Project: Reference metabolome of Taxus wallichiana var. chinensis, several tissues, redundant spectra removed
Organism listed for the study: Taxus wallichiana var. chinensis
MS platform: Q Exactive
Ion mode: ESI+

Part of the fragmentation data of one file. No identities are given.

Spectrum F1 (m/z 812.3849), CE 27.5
107.050 : 36
131.049 : 51
134.096 : 999
194.118 : 45
295.168 : 35
812.385 : 214

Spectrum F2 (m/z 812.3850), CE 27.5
107.050 : 42
134.096 : 999
194.117 : 37
590.310 : 37
650.328 : 33

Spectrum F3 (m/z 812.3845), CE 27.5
134.096 : 999
194.118 : 52
295.169 : 31
590.313 : 57
650.328 : 35

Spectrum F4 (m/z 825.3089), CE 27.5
103.055 : 242
105.034 : 205
131.049 : 999
193.102 : 136
205.102 : 115
207.117 : 160
235.111 : 111
437.157 : 91
703.276 : 177
825.307 : 396

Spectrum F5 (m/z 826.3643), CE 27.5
119.049 : 129
134.096 : 999
147.044 : 212
252.122 : 182
265.158 : 73
293.153 : 71
311.164 : 129
604.291 : 98
622.298 : 92
664.310 : 113

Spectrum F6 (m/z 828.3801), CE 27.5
72.045 : 496
119.049 : 79
134.096 : 999
147.044 : 82
192.102 : 213
207.117 : 62
249.164 : 76
252.122 : 80
277.158 : 58
295.168 : 55

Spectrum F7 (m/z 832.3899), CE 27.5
79.950 : 202
84.008 : 211
131.049 : 999
209.133 : 288
219.118 : 370
237.128 : 478
279.138 : 303
286.905 : 247
457.220 : 328

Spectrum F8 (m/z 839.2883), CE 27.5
95.050 : 94
105.034 : 654
113.060 : 67
145.065 : 74
181.102 : 67
223.112 : 64
295.134 : 80
325.144 : 67
691.237 : 167
839.287 : 999

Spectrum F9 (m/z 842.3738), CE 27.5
95.050 : 96
105.034 : 999
197.096 : 45
199.111 : 52
211.112 : 90
227.105 : 47
293.155 : 48
313.143 : 165
373.162 : 84
842.374 : 190

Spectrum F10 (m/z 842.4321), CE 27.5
107.050 : 669
149.060 : 178
194.118 : 999
211.112 : 77
227.107 : 67
253.123 : 84

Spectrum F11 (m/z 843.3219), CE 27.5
105.034 : 55
237.127 : 64
271.060 : 999
315.159 : 145

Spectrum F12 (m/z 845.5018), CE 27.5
61.029 : 36
85.029 : 38
91.055 : 44
93.071 : 62
109.064 : 40
119.085 : 42
243.083 : 39
301.088 : 36
535.283 : 64
845.500 : 999

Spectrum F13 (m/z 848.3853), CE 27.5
103.055 : 307
105.034 : 197
131.049 : 999
207.117 : 39
253.123 : 75
293.153 : 64
331.134 : 39
681.286 : 31
848.388 : 35

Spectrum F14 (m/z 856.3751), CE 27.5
91.055 : 36
119.050 : 43
134.096 : 999
147.044 : 87
252.123 : 65
295.169 : 52
313.179 : 57
355.190 : 84
415.210 : 36

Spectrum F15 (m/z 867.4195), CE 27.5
123.044 : 44
333.079 : 270
445.204 : 999

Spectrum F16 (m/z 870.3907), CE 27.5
119.049 : 45
134.096 : 999
147.044 : 68
252.123 : 45
295.169 : 49
313.180 : 43
355.190 : 82
415.212 : 40

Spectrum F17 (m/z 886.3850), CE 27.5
119.049 : 69
134.096 : 999
147.044 : 104
252.123 : 94
311.165 : 32
706.321 : 37
766.339 : 43

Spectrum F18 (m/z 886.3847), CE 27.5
119.049 : 68
134.096 : 999
147.044 : 91
252.123 : 103
293.153 : 32
706.320 : 31
766.346 : 41

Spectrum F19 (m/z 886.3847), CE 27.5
119.049 : 68
134.096 : 999
147.044 : 91
252.123 : 103
293.153 : 32
706.320 : 31
766.346 : 41

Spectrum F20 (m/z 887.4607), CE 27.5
84.043 : 23
107.042 : 26
161.190 : 28
269.136 : 56
336.045 : 28
339.289 : 40
383.203 : 110
393.912 : 32
455.225 : 53
887.460 : 999

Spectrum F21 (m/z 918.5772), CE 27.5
83.050 : 76
147.117 : 166
239.048 : 62
337.023 : 629
393.086 : 317
469.117 : 158
525.182 : 181
581.240 : 199
637.306 : 999
740.157 : 41

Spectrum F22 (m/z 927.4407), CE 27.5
363.089 : 360
475.215 : 999
